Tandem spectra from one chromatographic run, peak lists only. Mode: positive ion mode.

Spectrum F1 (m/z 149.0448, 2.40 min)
- ++++ [>60%]: 91.0578
- +++ [25-60%]: 73.0473 75.0266 93.0372 115.9700 121.0284 149.0448
- ++ [5-25%]: 65.0393 79.9487 107.9066 116.9663 138.9857 143.9774

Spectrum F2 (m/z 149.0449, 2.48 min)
- ++++ [>60%]: 91.0578
- +++ [25-60%]: 73.0473 75.0267 93.0373 115.9703 121.0284 149.0450
- ++ [5-25%]: 65.0391 69.0583 79.9491 93.0708 116.9660 121.0389 127.9006

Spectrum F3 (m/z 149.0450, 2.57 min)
- ++++ [>60%]: 91.0580
- +++ [25-60%]: 73.0473 93.0368 115.9701 121.0285 149.0450
- ++ [5-25%]: 75.0265 102.1270 121.0653

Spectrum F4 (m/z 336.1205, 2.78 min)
- ++++ [>60%]: 336.1208
- ++ [5-25%]: 93.1401 219.6901 219.7252 224.2218
- + [<5%]: 57.9061 58.8552 95.2489 98.6813 170.5255

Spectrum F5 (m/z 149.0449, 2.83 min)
- ++++ [>60%]: 91.0579
- +++ [25-60%]: 73.0475 75.0266 93.0374 115.9702 121.0285 149.0451
- ++ [5-25%]: 54.0000 65.0388 121.0387

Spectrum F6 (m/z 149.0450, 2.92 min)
- ++++ [>60%]: 91.0579
- +++ [25-60%]: 73.0474 93.0368 121.0286 149.0448
- ++ [5-25%]: 60.9634 75.0268 112.9456 115.9703 116.9662 120.0851 138.9862

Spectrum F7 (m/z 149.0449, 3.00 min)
- ++++ [>60%]: 91.0578 93.0371
- +++ [25-60%]: 73.0473 115.9701 121.0283 149.0448
- ++ [5-25%]: 57.0550 65.0396 75.0268 121.0385 133.0144 138.9860

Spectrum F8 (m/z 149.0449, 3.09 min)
- ++++ [>60%]: 91.0580
- +++ [25-60%]: 73.0473 93.0373 121.0285 149.0444
- ++ [5-25%]: 65.0390 75.0265 111.0431 115.9704

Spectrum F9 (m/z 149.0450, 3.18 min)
- ++++ [>60%]: 91.0580
- +++ [25-60%]: 73.0473 75.0267 93.0368 121.0286 149.0450
- ++ [5-25%]: 52.9530 61.9106 65.0392 89.9007 114.0739 115.9702 116.9668

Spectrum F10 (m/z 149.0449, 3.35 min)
- ++++ [>60%]: 91.0578
- +++ [25-60%]: 73.0473 75.0266 93.0369 121.0285 149.0450
- ++ [5-25%]: 65.0390 115.9706 121.0391

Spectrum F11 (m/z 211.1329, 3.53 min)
- ++++ [>60%]: 123.0807 153.0910 211.1314
- ++ [5-25%]: 70.0657 71.0497 86.0969 111.0445 125.0960 141.0912 151.1121 165.1270 193.1222
- + [<5%]: 69.0704 83.0307 107.0859 123.1163 138.1283 169.1225 183.1493

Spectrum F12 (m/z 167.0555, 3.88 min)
- ++++ [>60%]: 107.0849 167.0552
- +++ [25-60%]: 88.8782

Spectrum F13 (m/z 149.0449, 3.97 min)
- ++++ [>60%]: 91.0578
- +++ [25-60%]: 73.0474 93.0369 121.0285 149.0449
- ++ [5-25%]: 75.0267 121.1019

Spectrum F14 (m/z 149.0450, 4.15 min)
- ++++ [>60%]: 91.0579 121.0282
- +++ [25-60%]: 65.0390 73.0472 75.0265 93.0370 149.0446
- ++ [5-25%]: 69.9611 121.0381

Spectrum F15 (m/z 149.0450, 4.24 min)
- ++++ [>60%]: 91.0578
- +++ [25-60%]: 73.0474 75.0266 93.0371 121.0286 121.0392 149.0449
- ++ [5-25%]: 65.0390 115.9699 120.0032

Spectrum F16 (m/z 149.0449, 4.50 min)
- ++++ [>60%]: 73.0472 91.0578 149.0448
- +++ [25-60%]: 75.0266 93.0368 121.0286
- ++ [5-25%]: 65.0391

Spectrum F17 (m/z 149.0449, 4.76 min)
- ++++ [>60%]: 91.0579
- +++ [25-60%]: 73.0474 75.0267 93.0370 121.0294 149.0441
- ++ [5-25%]: 121.0382

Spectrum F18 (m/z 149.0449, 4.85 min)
- ++++ [>60%]: 91.0576
- +++ [25-60%]: 73.0472 75.0265 93.0375 121.0286 149.0447
- ++ [5-25%]: 65.0391 89.0567 107.9054 121.0381 147.1746

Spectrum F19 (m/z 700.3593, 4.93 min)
- ++++ [>60%]: 268.0967
- +++ [25-60%]: 286.1071
- ++ [5-25%]: 224.1931 314.1386
- + [<5%]: 74.0969 80.9588 405.2180 660.6536

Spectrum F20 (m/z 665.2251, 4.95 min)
- ++++ [>60%]: 352.0931
- +++ [25-60%]: 336.1209
- ++ [5-25%]: 218.0872 218.1148
- + [<5%]: 62.9709 117.0571 189.8129 298.0840 303.3160 334.1021 352.1496 352.1611 536.4566

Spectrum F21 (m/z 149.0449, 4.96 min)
- ++++ [>60%]: 91.0580
- +++ [25-60%]: 73.0474 93.0369 121.0285 149.0448
- ++ [5-25%]: 65.0392 75.0269

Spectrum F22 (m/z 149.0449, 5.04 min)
- ++++ [>60%]: 91.0580 149.0446
- +++ [25-60%]: 65.0391 73.0473 93.0369 121.0287
- ++ [5-25%]: 75.0269 121.0398

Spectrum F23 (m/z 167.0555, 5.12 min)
- ++++ [>60%]: 95.0497
- ++ [5-25%]: 121.0286 149.0597 167.0560
- + [<5%]: 79.0546 123.0807 139.0387 145.1543

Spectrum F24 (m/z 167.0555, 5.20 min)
- ++++ [>60%]: 95.0494
- +++ [25-60%]: 87.9348 125.1077 167.0556

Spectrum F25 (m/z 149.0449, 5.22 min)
- ++++ [>60%]: 91.0580 93.0372 121.0284
- +++ [25-60%]: 73.0473 121.0389 149.0445
- ++ [5-25%]: 65.0393 75.0266 93.0708 96.0582 115.9701

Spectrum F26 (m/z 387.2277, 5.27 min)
- ++++ [>60%]: 268.0969
- +++ [25-60%]: 286.1080
- ++ [5-25%]: 74.0972 219.0259 219.0565
- + [<5%]: 70.9221 87.9943 219.0866 268.1249 268.1298 303.3220 314.1381

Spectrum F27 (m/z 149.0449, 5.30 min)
- ++++ [>60%]: 91.0579 121.0287
- +++ [25-60%]: 73.0471 75.0267 93.0368 149.0440
- ++ [5-25%]: 60.9747 63.9033 65.0391 83.8770 121.0380

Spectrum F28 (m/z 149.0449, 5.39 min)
- ++++ [>60%]: 91.0580 121.0284 149.0446
- +++ [25-60%]: 65.0390 73.0472 75.0267 93.0367 105.0340
- ++ [5-25%]: 121.0387

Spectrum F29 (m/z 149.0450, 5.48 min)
- ++++ [>60%]: 91.0578 121.0286
- +++ [25-60%]: 73.0473 75.0268 93.0369 149.0446
- ++ [5-25%]: 65.0393 133.0150

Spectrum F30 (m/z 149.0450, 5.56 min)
- ++++ [>60%]: 91.0578 121.0285
- +++ [25-60%]: 65.0391 73.0473 93.0368 149.0451
- ++ [5-25%]: 75.0268

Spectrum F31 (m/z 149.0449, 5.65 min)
- ++++ [>60%]: 91.0578
- +++ [25-60%]: 93.0366 121.0282 149.0448
- ++ [5-25%]: 73.0472 75.0266 121.0377

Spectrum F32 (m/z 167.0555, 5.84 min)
- ++++ [>60%]: 125.1076 149.0226 167.0550
- +++ [25-60%]: 59.0120 95.0484 146.1508 149.0963

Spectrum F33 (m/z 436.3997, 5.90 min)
- ++++ [>60%]: 74.0970
- +++ [25-60%]: 219.0829
- ++ [5-25%]: 57.0707 219.1098 279.0845 303.3412
- + [<5%]: 53.9838 244.9340

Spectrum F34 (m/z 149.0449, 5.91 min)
- ++++ [>60%]: 91.0581 121.0287
- +++ [25-60%]: 93.0369 121.0397 149.0451
- ++ [5-25%]: 65.0393 73.0474 75.0268 93.0701

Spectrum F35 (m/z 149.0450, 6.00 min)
- ++++ [>60%]: 91.0577 121.0290
- +++ [25-60%]: 73.0474 75.0266 93.0369 121.0384 149.0443
- ++ [5-25%]: 65.0390 114.0745

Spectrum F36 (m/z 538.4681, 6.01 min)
- ++++ [>60%]: 74.0969
- ++ [5-25%]: 57.0706 218.2116 218.2384 303.3218
- + [<5%]: 220.2538 247.0873

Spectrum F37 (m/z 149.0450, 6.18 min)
- ++++ [>60%]: 91.0578 121.0285
- +++ [25-60%]: 65.0393 73.0474 76.0794 129.9086 149.0442

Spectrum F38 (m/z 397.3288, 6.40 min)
- ++++ [>60%]: 397.3289
- ++ [5-25%]: 55.0633 254.3106 290.3625 303.3272 308.8157
- + [<5%]: 356.1225

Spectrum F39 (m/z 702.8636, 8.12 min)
- ++++ [>60%]: 90.9772 226.9516
- +++ [25-60%]: 158.9643
- ++ [5-25%]: 224.1940
- + [<5%]: 173.0540 224.2155 226.9266 318.6539 338.7486 362.9237 395.2207

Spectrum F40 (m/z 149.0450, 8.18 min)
- ++++ [>60%]: 91.0577
- +++ [25-60%]: 73.0475 121.0283 142.0129 149.0447
- ++ [5-25%]: 74.9359

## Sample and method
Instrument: Q Exactive HF
Study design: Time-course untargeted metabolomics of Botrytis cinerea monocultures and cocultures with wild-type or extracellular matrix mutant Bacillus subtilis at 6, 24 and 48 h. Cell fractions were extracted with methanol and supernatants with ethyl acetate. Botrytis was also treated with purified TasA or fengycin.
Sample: run type: pooled QC; method: C18 LC-MS positive mode, Q Exactive HF, DDA
Study: Botrytis-Bacillus - Interaction
